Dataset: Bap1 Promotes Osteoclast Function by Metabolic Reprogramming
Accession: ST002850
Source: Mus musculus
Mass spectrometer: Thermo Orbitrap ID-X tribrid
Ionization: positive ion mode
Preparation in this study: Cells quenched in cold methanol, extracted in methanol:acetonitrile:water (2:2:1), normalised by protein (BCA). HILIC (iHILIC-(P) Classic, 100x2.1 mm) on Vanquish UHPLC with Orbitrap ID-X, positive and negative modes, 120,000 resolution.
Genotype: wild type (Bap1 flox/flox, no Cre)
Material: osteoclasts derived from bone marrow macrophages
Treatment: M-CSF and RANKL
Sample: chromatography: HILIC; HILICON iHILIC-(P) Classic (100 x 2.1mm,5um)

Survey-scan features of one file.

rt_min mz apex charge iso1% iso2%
5.34 375.206 4.4e5 1 19 5
5.37 357.250 5.8e5 1 16 -
5.37 144.982 2.5e5 - - -
5.37 402.271 2.4e5 1 18 -
5.40 388.256 2.1e5 1 21 -
5.43 212.095 1.5e6 - - -
5.45 375.235 3.2e5 1 15 -
5.48 108.011 4.7e5 - - -
5.48 365.113 2.4e5 1 10 -
5.48 126.019 2.2e5 - - -
5.51 126.022 3.1e7 1 2 5
5.51 251.037 5.7e6 1 4 8
5.51 501.066 3.7e6 1 7 14
5.51 626.081 2.5e6 1 11 19
5.51 376.051 1.4e6 1 7 12
5.51 751.096 5.4e5 1 19 26
5.51 876.110 2.7e5 1 36 30
5.51 518.093 2.1e5 - - -
5.51 127.021 2.1e5 - - -
5.54 446.272 3.0e5 1 21 -
5.60 120.066 3.4e6 1 3 -
5.60 102.055 5.7e5 - - -
5.60 74.060 4.9e5 - - -
5.60 495.110 2.5e5 - - -
5.63 126.022 2.4e7 - - -
5.63 258.110 3.1e5 - - -
5.63 102.128 2.5e5 - - -
5.63 723.115 2.5e5 - - -
5.65 598.100 3.5e5 1 17 -
5.65 349.068 3.4e5 - - -
5.65 74.060 2.7e5 - - -
5.68 348.070 1.8e7 1 11 1
5.68 559.158 6.0e5 1 17 -
5.68 136.062 4.3e5 1 5 -
5.68 426.048 1.8e5 1 14 -
5.71 695.133 4.6e5 1 21 6
5.71 274.187 2.9e5 1 13 -
5.71 497.277 2.3e5 2 51 -
5.71 370.052 1.9e5 1 9 -
5.74 345.225 3.0e5 1 13 -
5.74 246.181 2.1e5 1 13 -
5.77 212.095 1.2e6 - - -
5.77 132.066 7.4e5 - - -
5.77 102.128 2.6e5 1 6 -
5.77 326.108 2.3e5 - - -
5.77 290.087 2.0e5 - - -
5.80 92.037 5.0e5 - - -
5.80 388.255 3.5e5 1 18 -
5.80 230.096 2.1e5 - - -
5.83 148.061 1.0e7 1 5 1
5.83 130.050 2.1e6 1 5 -
5.83 90.055 1.9e6 1 8 -
5.83 84.044 1.2e6 1 4 -
5.83 156.077 7.7e5 1 6 -
5.83 110.071 2.1e5 - - -
5.86 308.091 6.3e6 1 10 4
5.86 102.055 5.7e5 - - -
5.88 132.076 6.2e6 - - -
5.91 90.055 5.0e6 1 3 -
5.91 133.074 1.5e6 1 3 -
5.91 114.066 1.2e6 1 4 -
5.91 263.146 1.2e6 1 12 -
5.91 132.080 6.8e5 - - -
5.91 104.107 5.4e5 - - -
5.91 173.478 2.9e5 - - -
5.91 712.049 2.0e5 3 123 -
5.91 132.088 1.8e5 - - -
5.94 132.077 1.5e8 1 5 -
5.94 258.110 4.1e7 1 9 1
5.94 389.180 2.2e6 1 10 -
5.94 515.213 7.5e5 1 18 -
5.94 284.106 3.8e5 - - -
5.94 520.249 1.8e5 - - -
5.97 110.027 2.0e6 - - -
5.97 132.074 9.4e5 - - -
5.97 362.084 3.5e5 - - -
5.97 280.092 3.1e5 - - -
5.97 258.118 2.5e5 - - -
6.00 173.479 3.0e5 - - -
6.00 132.082 2.3e5 - - -
6.00 132.083 2.3e5 - - -
6.06 129.066 3.3e5 - - -
6.06 90.091 2.0e5 - - -
6.06 345.078 2.0e5 - - -
6.09 570.325 2.6e5 1 24 -
6.12 147.076 1.3e7 1 5 1
6.12 664.117 5.0e6 1 21 4
6.12 134.045 2.9e6 1 3 -
6.12 88.039 4.7e5 - - -
6.12 114.066 3.3e5 - - -
6.12 116.034 1.8e5 - - -
6.14 130.050 7.6e6 1 5 -
6.14 84.044 1.2e6 1 3 -
6.14 90.091 2.5e5 - - -
6.14 101.071 2.0e5 - - -
6.17 147.076 1.1e7 1 6 1
6.17 133.061 6.6e5 1 4 -
6.20 130.050 6.4e6 1 5 -
6.20 146.092 4.5e5 1 5 -
6.20 133.080 3.0e5 - - -
